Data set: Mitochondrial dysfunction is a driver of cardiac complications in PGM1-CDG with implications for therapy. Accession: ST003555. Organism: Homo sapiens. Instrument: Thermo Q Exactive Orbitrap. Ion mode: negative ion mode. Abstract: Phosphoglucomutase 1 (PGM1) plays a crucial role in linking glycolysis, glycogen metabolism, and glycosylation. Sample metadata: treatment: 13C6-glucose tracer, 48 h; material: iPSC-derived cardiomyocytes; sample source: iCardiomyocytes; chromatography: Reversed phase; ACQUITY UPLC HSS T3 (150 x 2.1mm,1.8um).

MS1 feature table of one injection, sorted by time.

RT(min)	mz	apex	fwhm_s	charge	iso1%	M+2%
12.61	119.035	5.1e6	14	-	-	-
12.65	155.002	7.9e6	19	-	-	-
12.65	141.056	1.0e6	9	-	-	-
12.67	147.030	6.7e5	6	-	-	-
12.69	181.051	1.6e6	15	1	10	-
12.73	130.944	1.3e7	10	-	-	-
12.73	119.035	4.9e6	3	-	-	-
12.73	114.092	3.2e6	69	-	-	-
12.73	113.025	6.3e5	163	-	-	-
12.73	189.077	6.2e5	79	-	-	-
12.74	94.981	3.2e6	212	-	-	-
12.74	147.030	7.6e5	2	-	-	-
12.77	119.035	3.9e6	5	-	-	-
12.77	295.139	5.9e5	12	-	-	-
12.78	155.002	7.7e6	5	-	-	-
12.78	100.934	6.2e6	17	-	-	-
12.85	147.030	9.7e5	8	-	-	-
12.87	246.171	5.9e5	74	-	-	-
12.87	157.051	5.1e5	68	-	-	-
12.89	119.035	4.6e6	8	-	-	-
12.94	101.025	9.6e6	5	-	-	-
12.95	144.067	1.3e6	60	1	7	-
12.97	176.039	1.3e6	16	1	22	-
12.98	130.944	1.2e7	11	-	-	-
12.98	141.056	1.2e6	41	-	-	-
13.02	242.140	5.5e5	92	-	-	-
13.06	87.009	9.8e6	11	-	-	-
13.06	169.048	3.9e6	49	1	6	-
13.06	103.004	1.9e6	27	-	-	-
13.10	117.019	9.0e6	16	-	-	-
13.11	119.026	6.7e5	3	-	-	-
13.11	158.893	4.7e5	5	-	-	-
13.12	155.002	7.8e6	24	-	-	-
13.12	156.103	3.6e6	272	-	-	-
13.12	158.082	2.2e6	30	1	8	-
13.12	169.017	1.4e6	211	-	-	-
13.12	127.040	1.1e6	99	-	-	-
13.12	186.077	5.6e5	92	-	-	-
13.13	212.075	1.2e7	45	-	-	-
13.13	172.098	4.0e6	145	-	-	-
13.13	122.061	5.7e5	471	-	-	-
13.14	119.035	4.2e6	12	-	-	-
13.15	117.019	1.3e7	3	-	-	-
13.18	117.019	1.6e7	3	-	-	-
13.18	112.986	1.1e7	10	-	-	-
13.18	119.035	4.3e6	3	-	-	-
13.18	115.040	3.6e6	175	-	-	-
13.18	108.996	1.4e6	148	-	-	-
13.19	117.019	1.5e7	2	-	-	-
13.19	120.029	2.5e6	3	-	-	-
13.24	261.073	1.4e6	18	1	12	-
13.25	120.029	4.0e6	4	-	-	-
13.26	112.986	1.1e7	7	-	-	-
13.26	150.056	8.5e5	270	-	-	-
13.26	186.974	6.9e5	178	-	-	-
13.27	103.040	6.4e6	46	-	-	-
13.27	119.026	6.1e6	13	-	-	-
13.27	118.023	4.5e6	11	-	-	-
13.27	121.033	2.5e6	14	-	-	-
13.28	130.944	1.1e7	10	-	-	-
13.28	120.029	4.2e6	4	-	-	-
13.30	243.081	2.2e6	13	1	10	5
13.33	87.047	8.5e5	12	1	14	-
13.35	133.014	7.9e6	13	-	-	-
13.36	119.035	4.2e6	6	-	-	-
13.37	130.944	1.1e7	2	-	-	-
13.39	154.087	3.6e6	71	-	-	-
13.40	113.022	1.4e6	149	-	-	-
13.40	73.030	1.4e6	195	-	-	-
13.42	116.929	1.6e7	5	-	-	-
13.42	247.057	6.6e5	19	-	-	-
13.43	119.035	4.7e6	16	-	-	-
13.45	112.986	9.1e6	9	-	-	-
13.46	133.014	1.3e7	6	-	-	-
13.46	147.030	6.5e6	12	-	-	-
13.47	99.006	6.2e5	149	-	-	-
13.50	112.986	9.6e6	2	-	-	-
13.50	115.040	8.5e6	16	-	-	-
13.50	217.995	6.1e5	16	-	-	-
13.52	196.013	3.1e6	16	1	4	12
13.52	141.056	1.0e6	5	-	-	-
13.53	147.030	9.3e6	4	-	-	-
13.54	96.970	4.7e6	21	-	-	-
13.54	407.048	4.9e5	12	-	-	-
13.55	116.929	1.7e7	4	-	-	-
13.55	117.019	1.6e7	7	-	-	-
13.56	212.911	8.7e5	23	-	-	-
13.57	87.009	8.3e6	8	-	-	-
13.57	210.029	5.5e6	15	1	6	11
13.57	258.207	5.9e5	39	-	-	-
13.58	115.040	1.4e7	7	-	-	-
13.58	112.986	1.4e7	6	1	2	-
13.58	232.010	1.1e6	17	-	-	-
13.58	421.064	5.4e5	11	-	-	-
13.60	191.020	1.4e6	34	1	8	-
13.61	236.023	1.1e6	13	1	11	-
13.62	147.030	1.5e7	6	-	-	-
13.64	130.944	9.3e6	3	-	-	-
13.65	190.054	6.1e5	15	-	-	-
13.66	115.004	3.1e6	8	-	-	-
